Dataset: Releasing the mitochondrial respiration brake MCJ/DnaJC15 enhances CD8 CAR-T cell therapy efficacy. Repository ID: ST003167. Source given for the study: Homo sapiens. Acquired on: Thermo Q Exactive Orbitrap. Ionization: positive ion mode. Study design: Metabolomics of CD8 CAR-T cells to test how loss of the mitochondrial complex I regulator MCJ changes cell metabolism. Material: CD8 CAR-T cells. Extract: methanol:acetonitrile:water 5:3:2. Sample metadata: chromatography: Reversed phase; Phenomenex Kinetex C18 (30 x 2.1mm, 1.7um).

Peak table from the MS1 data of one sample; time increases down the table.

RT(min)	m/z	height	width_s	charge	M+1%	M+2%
0.42	185.154	4.6e4	19	-	-	-
0.42	239.935	4.6e4	15	-	-	-
0.42	211.988	3.5e4	14	-	-	-
0.42	216.981	3.5e4	11	-	-	-
0.42	190.967	3.1e4	11	-	-	-
0.42	227.984	2.6e4	6	-	-	-
0.42	127.087	2.4e4	10	-	-	-
0.42	148.019	2.3e4	10	-	-	-
0.42	240.180	1.8e4	3	-	-	-
0.42	139.982	1.3e5	14	-	-	-
0.42	454.110	1.3e5	2	-	-	-
0.42	163.075	5.3e4	21	-	-	-
0.42	251.959	3.1e4	10	-	-	-
0.42	186.034	3.0e4	10	-	-	-
0.42	135.080	2.6e4	6	-	-	-
0.42	110.522	2.4e4	2	-	-	-
0.42	172.206	1.9e4	4	-	-	-
0.42	251.185	1.8e4	2	-	-	-
0.43	148.076	1.9e4	6	-	-	-
0.43	121.966	1.6e4	3	-	-	-
0.44	261.144	1.1e5	2	-	-	-
0.44	84.960	5.9e4	16	-	-	-
0.44	158.003	5.0e4	16	-	-	-
0.44	177.055	4.2e4	19	-	-	-
0.44	185.118	2.6e4	8	-	-	-
0.44	241.179	1.5e4	4	-	-	-
0.44	294.206	1.5e4	2	-	-	-
0.44	141.051	1.4e4	3	-	-	-
0.44	143.997	1.4e5	15	-	-	-
0.44	172.977	1.1e5	16	-	-	-
0.44	210.933	5.5e4	12	-	-	-
0.44	128.019	5.4e4	14	-	-	-
0.44	130.008	4.8e4	14	-	-	-
0.44	172.019	4.7e4	17	-	-	-
0.44	149.030	3.8e4	5	-	-	-
0.44	299.044	2.5e4	8	-	-	-
0.44	157.974	2.4e4	7	-	-	-
0.44	155.082	1.9e4	5	-	-	-
0.44	237.185	1.9e4	5	-	-	-
0.44	162.034	1.8e4	4	-	-	-
0.44	326.224	1.8e4	5	-	-	-
0.44	153.066	1.8e4	2	-	-	-
0.45	223.118	6.9e4	2	-	-	-
0.45	141.091	5.7e4	20	-	-	-
0.45	120.024	5.3e4	17	-	-	-
0.46	316.212	1.5e5	2	-	-	-
0.46	131.974	1.5e5	18	-	-	-
0.46	464.129	7.5e4	2	-	-	-
0.46	313.104	4.1e4	2	-	-	-
0.46	123.092	2.1e4	4	-	-	-
0.46	148.977	2.1e4	5	-	-	-
0.46	248.100	1.8e4	4	-	-	-
0.46	153.055	1.7e4	4	-	-	-
0.46	203.053	1.6e4	3	-	-	-
0.46	102.970	1.5e4	3	-	-	-
0.47	200.972	8.7e4	17	-	-	-
0.47	299.126	5.4e4	2	-	-	-
0.47	253.951	2.9e4	11	-	-	-
0.47	238.928	2.9e4	11	-	-	-
0.47	234.134	2.5e4	3	-	-	-
0.47	176.972	2.0e4	4	-	-	-
0.47	190.993	2.0e4	5	-	-	-
0.47	247.965	1.9e4	5	-	-	-
0.47	153.127	1.8e4	4	-	-	-
0.47	353.117	4.8e4	2	-	-	-
0.49	173.985	6.4e4	13	-	-	-
0.49	243.183	3.0e4	2	-	-	-
0.49	458.689	2.2e5	2	2	44	-
0.49	467.695	1.8e5	2	-	-	-
0.49	158.961	1.1e5	16	-	-	-
0.49	312.132	1.0e5	2	-	-	-
0.49	157.086	4.8e4	8	-	-	-
0.49	149.018	3.8e4	7	-	-	-
0.49	139.087	3.4e4	19	-	-	-
0.49	194.938	2.7e4	6	-	-	-
0.49	186.956	2.6e4	8	-	-	-
0.49	173.078	2.5e4	2	-	-	-
0.49	210.113	2.4e4	11	-	-	-
0.49	97.076	1.8e4	2	-	-	-
0.50	143.040	1.9e5	13	-	-	-
0.50	585.375	1.5e5	1	-	-	-
0.50	102.091	1.3e5	32	-	-	-
0.50	107.070	1.2e5	20	-	-	-
0.50	171.993	1.1e5	10	-	-	-
0.50	199.989	1.1e5	16	-	-	-
0.50	181.029	1.0e5	19	-	-	-
0.50	125.071	1.0e5	21	-	-	-
0.50	214.004	7.6e4	13	-	-	-
0.50	107.060	6.9e4	9	-	-	-
0.50	261.917	5.3e4	6	-	-	-
0.50	165.051	5.2e4	9	-	-	-
0.50	192.138	4.8e4	3	-	-	-
0.50	149.030	4.0e4	2	-	-	-
0.50	130.966	3.2e4	12	-	-	-
0.50	209.946	3.0e4	10	-	-	-
0.50	234.170	3.0e4	11	-	-	-
0.50	171.006	3.0e4	10	-	-	-
0.50	193.974	2.8e4	4	-	-	-
0.50	162.091	2.2e4	11	-	-	-
0.50	206.190	2.2e4	7	-	-	-
0.50	191.962	2.1e4	8	-	-	-
0.51	828.089	1.5e5	2	-	-	-
0.51	710.079	1.2e5	2	-	-	-
0.51	709.792	8.6e4	2	-	-	-
0.51	239.149	8.2e4	2	-	-	-
0.51	827.755	4.1e4	1	-	-	-
0.51	99.531	4.0e4	12	-	-	-
0.51	220.891	3.0e4	7	-	-	-
0.51	111.092	2.5e4	12	-	-	-
0.51	709.935	2.2e5	1	-	-	-
0.51	621.319	1.3e5	2	-	-	-
0.51	150.055	1.1e5	2	-	-	-
0.51	621.444	9.5e4	2	-	-	-
0.51	827.923	7.9e4	2	3	142	-
0.51	195.088	7.2e4	20	-	-	-
0.51	621.194	6.1e4	1	-	-	-
0.51	125.060	4.9e4	2	-	-	-
0.51	150.128	4.4e4	3	-	-	-
0.51	157.989	3.2e4	14	-	-	-
0.51	293.025	2.7e4	3	-	-	-
0.52	183.102	2.1e5	2	-	-	-
0.52	185.024	6.9e4	12	-	-	-
0.52	139.963	6.0e4	18	-	-	-
0.52	97.040	4.4e4	18	-	-	-
0.52	272.186	2.1e5	2	-	-	-
0.52	193.143	2.1e5	1	-	-	-
0.52	155.974	2.1e5	12	-	-	-
0.52	247.097	2.0e5	11	-	-	-
0.52	555.226	2.0e5	2	-	-	-
0.52	415.254	1.9e5	1	-	-	-
0.52	238.201	1.7e5	1	-	-	-
0.52	710.221	1.6e5	2	-	-	-
0.52	235.169	1.1e5	24	-	-	-
0.52	168.016	8.3e4	10	-	-	-
0.52	223.154	7.7e4	2	-	-	-
0.52	227.201	7.4e4	21	-	-	-
0.52	384.772	7.1e4	2	-	-	-
0.52	550.217	6.4e4	20	-	-	-
0.52	186.981	5.2e4	5	-	-	-
0.52	198.992	4.5e4	5	-	-	-
0.52	710.509	4.4e4	2	-	-	-
0.52	318.887	3.8e4	10	-	-	-
0.53	139.112	1.3e5	1	-	-	-
0.53	370.486	9.9e4	1	-	-	-
0.53	213.138	8.4e4	2	-	-	-
0.53	116.107	8.0e4	30	-	-	-
0.53	413.266	7.2e4	3	-	-	-
0.53	371.102	7.0e4	5	-	-	-
0.53	151.075	5.3e4	6	-	-	-
0.53	302.196	4.5e4	1	-	-	-
0.53	114.964	4.3e4	5	-	-	-
0.53	109.065	4.3e4	4	-	-	-
0.54	423.499	1.4e5	2	3	85	-
0.54	123.117	1.4e5	2	-	-	-
0.54	171.138	1.2e5	2	-	-	-
0.54	474.291	1.2e5	1	-	-	-
0.54	304.212	1.1e5	1	-	-	-
0.54	312.943	6.5e4	3	-	-	-
0.54	271.916	5.7e4	5	-	-	-
0.54	195.006	4.8e4	3	-	-	-
0.54	145.035	4.8e4	13	-	-	-
0.54	110.522	4.3e4	3	-	-	-
0.54	136.076	1.7e5	1	-	-	-
0.54	625.738	1.4e5	1	-	-	-
0.54	107.085	9.6e4	2	-	-	-
0.54	181.122	5.0e4	21	-	-	-
0.54	179.107	4.9e4	4	-	-	-
0.54	97.969	4.4e4	3	-	-	-
0.54	200.201	3.9e4	3	-	-	-
0.54	331.915	3.5e4	4	-	-	-
0.55	115.075	1.4e5	4	-	-	-
0.55	240.180	1.2e5	2	-	-	-
0.55	573.204	9.7e4	2	-	-	-
0.55	782.474	2.1e5	1	-	-	-
0.55	489.315	1.5e5	2	-	-	-
0.55	165.031	1.4e5	26	-	-	-
0.55	153.091	1.3e5	20	-	-	-
0.55	302.145	1.2e5	7	-	-	-
0.55	171.102	8.8e4	4	-	-	-
0.55	139.075	6.4e4	23	-	-	-
0.56	172.133	1.8e5	1	-	-	-
0.56	155.107	1.4e5	2	-	-	-
0.56	227.128	1.2e5	3	-	-	-
0.56	111.039	1.1e5	10	-	-	-
0.56	246.134	8.3e4	15	-	-	-
0.56	97.065	7.3e4	6	-	-	-
0.56	193.123	6.2e4	7	-	-	-
0.56	448.062	2.3e5	1	-	-	-
0.56	275.047	2.2e5	1	-	-	-
0.56	289.027	2.0e5	1	-	-	-
0.56	91.052	1.9e5	2	-	-	-
0.56	135.080	1.5e5	2	-	-	-
0.56	287.147	1.4e5	3	-	-	-
0.56	285.131	1.2e5	2	-	-	-
0.56	90.526	1.0e5	9	-	-	-
0.56	443.013	8.7e4	2	-	-	-
0.56	437.069	6.9e4	2	-	-	-
0.57	241.105	2.0e5	1	-	-	-
0.57	109.101	1.8e5	3	-	-	-
0.58	167.107	2.0e5	2	-	-	-
